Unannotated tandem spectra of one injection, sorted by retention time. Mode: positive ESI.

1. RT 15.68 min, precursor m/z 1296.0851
637.307 5
659.287 100
659.788 4
660.291 36
661.293 7
977.434 20
977.935 23
978.438 14
978.940 5
1293.082 4
1293.582 5
1294.089 3
1296.085 42

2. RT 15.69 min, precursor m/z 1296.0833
637.306 5
659.287 100
659.788 3
660.291 34
661.297 7
977.433 24
977.936 27
978.437 16
978.937 7
1292.573 3
1293.074 5
1293.585 7
1294.097 4
1296.083 49

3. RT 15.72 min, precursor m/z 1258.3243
621.311 26
622.030 100
622.315 10
623.032 13

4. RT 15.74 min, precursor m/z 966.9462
581.245 37
582.245 11
637.306 100
638.309 37
639.311 8
659.287 81
660.290 29
661.294 6
966.945 69

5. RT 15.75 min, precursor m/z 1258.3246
621.311 35
622.029 100
622.314 13
623.033 13

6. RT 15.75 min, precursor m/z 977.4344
637.305 13
638.308 5
659.288 100
660.293 33
661.292 8
974.424 5
974.933 9
975.431 8
977.434 82

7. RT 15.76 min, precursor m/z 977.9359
637.304 9
638.310 4
659.287 100
660.291 34
661.292 7
974.933 6
977.935 87

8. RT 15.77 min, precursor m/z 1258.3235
621.310 33
622.029 100
622.314 11
623.031 13

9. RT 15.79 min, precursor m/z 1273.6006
581.244 14
582.248 4
637.306 100
638.310 34
639.313 8
1273.600 55

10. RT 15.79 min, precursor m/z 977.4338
341.305 75
342.310 14
637.306 9
638.310 4
659.287 100
660.291 35
661.294 8
974.930 4
975.452 4
977.434 78

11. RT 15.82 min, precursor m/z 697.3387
147.117 10
239.047 5
295.110 3
337.024 26
337.272 5
393.086 33
394.091 6
469.119 5
525.181 25
526.184 6
581.242 43
582.247 15
637.305 100
638.307 34
639.312 7
659.286 30
660.287 7
697.337 3

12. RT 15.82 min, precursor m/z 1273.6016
581.243 13
582.246 4
637.305 100
638.309 33
639.311 7
1273.602 65

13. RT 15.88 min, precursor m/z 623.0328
125.991 11
186.963 5
248.980 6
267.942 5
269.937 11
274.933 7
287.948 6
289.943 17
290.928 9
291.938 7
309.951 5
311.948 6
329.958 9
331.954 28
333.950 8
349.964 6
351.960 21
352.944 5
353.956 9
373.963 9
391.975 5
393.971 38
395.965 7
413.978 27
415.973 18
433.156 7
455.989 29
457.984 9
475.994 29
477.990 44
478.992 6
540.007 75
541.010 9
558.018 27
621.309 22
623.031 100

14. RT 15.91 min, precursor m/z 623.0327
125.992 8
168.002 4
186.963 6
229.922 4
267.941 5
269.938 11
274.932 7
287.948 6
289.943 12
290.927 11
291.940 10
309.952 6
311.949 7
329.958 7
331.954 25
333.951 6
349.964 5
351.960 16
352.945 6
353.956 6
371.972 6
373.965 9
391.975 6
393.970 42
395.966 8
413.978 27
415.972 18
455.988 25
457.985 8
475.994 30
477.989 44
540.005 84
541.011 12
558.017 24
621.313 15
623.031 100

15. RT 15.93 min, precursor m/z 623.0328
125.991 9
186.963 8
269.937 12
287.948 7
289.944 16
290.927 9
291.939 12
311.949 6
329.959 10
331.954 26
333.949 7
349.967 6
351.961 17
352.947 8
353.956 8
373.961 9
393.971 40
395.968 8
413.977 25
415.973 18
455.987 24
457.985 7
475.994 31
477.989 42
540.006 73
541.009 9
558.018 26
621.308 10
623.032 100

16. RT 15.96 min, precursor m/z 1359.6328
691.313 100
692.316 38
693.319 8
1359.633 62

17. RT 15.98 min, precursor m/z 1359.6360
691.313 100
692.316 34
693.320 7
1359.635 49

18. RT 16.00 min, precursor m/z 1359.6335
691.312 100
692.316 35
693.320 7
1359.635 53

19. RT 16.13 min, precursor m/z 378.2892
95.087 20
112.028 28
131.001 34
267.268 23
323.224 27
341.305 44
378.286 100

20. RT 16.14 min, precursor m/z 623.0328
125.991 7
186.964 7
269.937 13
274.932 6
287.949 7
289.943 13
290.929 11
291.937 7
311.947 8
329.959 8
331.954 21
333.949 6
351.961 15
352.945 6
353.956 8
373.967 7
391.977 6
393.971 39
395.967 5
413.977 23
415.972 21
455.988 25
457.982 7
475.995 28
477.989 41
540.007 84
541.009 8
558.017 25
623.031 100

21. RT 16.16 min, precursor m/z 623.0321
125.991 11
186.963 7
247.930 6
269.937 13
274.933 8
287.948 8
289.943 17
290.927 12
291.937 9
309.952 8
311.948 8
329.957 7
331.953 23
333.949 8
351.961 21
353.956 7
373.965 8
391.975 8
393.971 40
413.977 20
415.974 22
455.988 29
457.984 7
475.995 29
477.989 43
540.007 80
541.011 9
558.017 27
623.031 100

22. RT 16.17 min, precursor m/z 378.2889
112.028 22
131.002 32
267.270 30
323.224 22
378.289 100

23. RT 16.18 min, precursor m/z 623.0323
125.991 5
186.963 7
248.981 5
267.942 7
269.937 10
287.948 6
289.946 11
290.928 7
291.939 9
309.951 5
311.949 7
329.959 6
331.954 25
333.948 10
349.965 5
351.960 15
353.956 8
373.966 7
391.976 6
393.971 37
395.967 7
413.976 23
415.973 19
455.987 29
457.985 8
475.994 34
477.990 37
540.007 77
541.009 6
558.017 24
623.031 100

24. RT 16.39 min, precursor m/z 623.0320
125.991 10
269.936 15
289.942 14
290.927 13
291.941 13
331.953 31
333.950 12
351.959 14
353.957 9
393.971 48
395.966 9
413.977 29
415.973 24
455.986 28
457.987 12
475.993 29
477.990 43
540.006 87
541.007 10
558.018 29
623.031 100

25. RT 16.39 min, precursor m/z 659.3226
301.141 10
659.322 100

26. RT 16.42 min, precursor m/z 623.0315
125.992 9
186.963 7
269.936 10
289.944 14
290.929 14
291.940 10
309.953 9
311.949 8
331.953 26
333.951 8
351.959 18
373.964 9
393.971 40
413.975 17
415.972 22
455.987 25
475.993 31
477.990 46
540.006 76
558.017 24
623.033 100

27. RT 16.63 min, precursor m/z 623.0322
125.992 7
269.938 14
274.933 6
289.944 14
290.927 8
331.955 23
333.952 9
351.961 19
353.957 10
371.969 8
393.971 41
413.976 25
415.973 19
455.988 30
475.995 27
477.990 49
540.005 76
541.010 12
558.017 27
623.031 100

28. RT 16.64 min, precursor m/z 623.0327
125.991 13
269.937 10
287.947 9
289.945 20
290.928 11
291.939 9
311.948 8
331.953 25
351.961 16
353.955 12
393.971 42
395.965 9
413.980 22
415.975 24
455.987 35
475.994 28
477.991 50
540.006 76
558.019 25
623.032 100

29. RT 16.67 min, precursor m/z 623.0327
125.991 10
229.922 8
267.942 8
269.936 9
289.943 19
291.940 9
329.959 10
331.954 26
333.952 9
349.963 7
351.962 18
353.958 7
373.965 9
393.971 40
413.977 24
415.974 23
455.987 26
475.994 25
477.988 44
540.006 70
558.017 31
623.032 100

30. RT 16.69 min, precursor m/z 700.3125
659.286 100
660.289 31
661.289 6
677.296 12
678.298 5

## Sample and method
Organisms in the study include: Burkholderia cenocepacia J2315, Burkholderia cenocepacia K56-2Valvano
MS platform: impact II
Sample: extract: ethyl acetate; medium: M9 minimal medium; method: positive mode, impact II
Data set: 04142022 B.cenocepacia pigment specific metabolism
